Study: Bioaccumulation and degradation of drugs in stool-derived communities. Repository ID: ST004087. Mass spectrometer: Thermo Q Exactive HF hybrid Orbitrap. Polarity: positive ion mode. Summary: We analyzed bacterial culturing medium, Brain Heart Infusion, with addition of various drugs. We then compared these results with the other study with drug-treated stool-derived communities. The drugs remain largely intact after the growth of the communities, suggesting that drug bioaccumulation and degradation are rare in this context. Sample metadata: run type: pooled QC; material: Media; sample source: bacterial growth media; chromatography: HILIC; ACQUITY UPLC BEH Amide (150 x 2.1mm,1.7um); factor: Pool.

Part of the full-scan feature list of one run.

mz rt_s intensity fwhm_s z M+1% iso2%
792.441 131 6.7e5 1 - - -
289.223 131 6.3e5 2 - - -
294.192 131 6.2e5 2 - - -
253.154 131 5.9e5 4 - - -
182.081 131 5.0e5 9 - - -
271.140 131 4.8e5 4 - - -
498.328 131 4.2e5 3 - - -
334.140 131 4.0e5 2 - - -
415.219 131 3.9e5 6 - - -
362.208 131 5.1e6 2 1 21 -
276.171 131 3.7e6 2 - - -
393.236 131 3.0e6 2 - - -
221.103 131 2.5e6 3 - - -
360.195 131 2.4e6 8 1 19 -
146.628 131 2.3e6 2 - - -
173.129 131 1.5e6 3 - - -
282.156 131 1.4e6 3 - - -
305.150 131 1.0e6 2 - - -
225.160 131 9.1e5 3 - - -
602.367 131 9.0e5 2 1 36 -
433.245 131 8.5e5 5 - - -
413.276 131 8.3e5 4 1 23 -
315.192 131 7.9e5 3 - - -
163.621 131 7.0e5 2 - - -
60.546 131 5.0e5 3 - - -
732.465 131 4.9e5 2 - - -
339.167 131 4.1e5 3 - - -
60.547 131 4.0e5 3 - - -
170.081 131 3.9e5 3 - - -
616.382 131 3.8e5 2 - - -
207.088 131 3.4e6 2 - - -
455.262 131 2.8e6 2 1 21 -
229.064 131 2.7e6 3 - - -
303.106 131 2.2e6 2 - - -
638.387 131 1.9e6 2 1 39 -
378.166 131 1.2e6 2 - - -
259.165 131 1.1e6 2 - - -
210.160 131 1.1e6 2 - - -
399.273 131 7.4e5 2 - - -
414.235 131 7.3e5 2 - - -
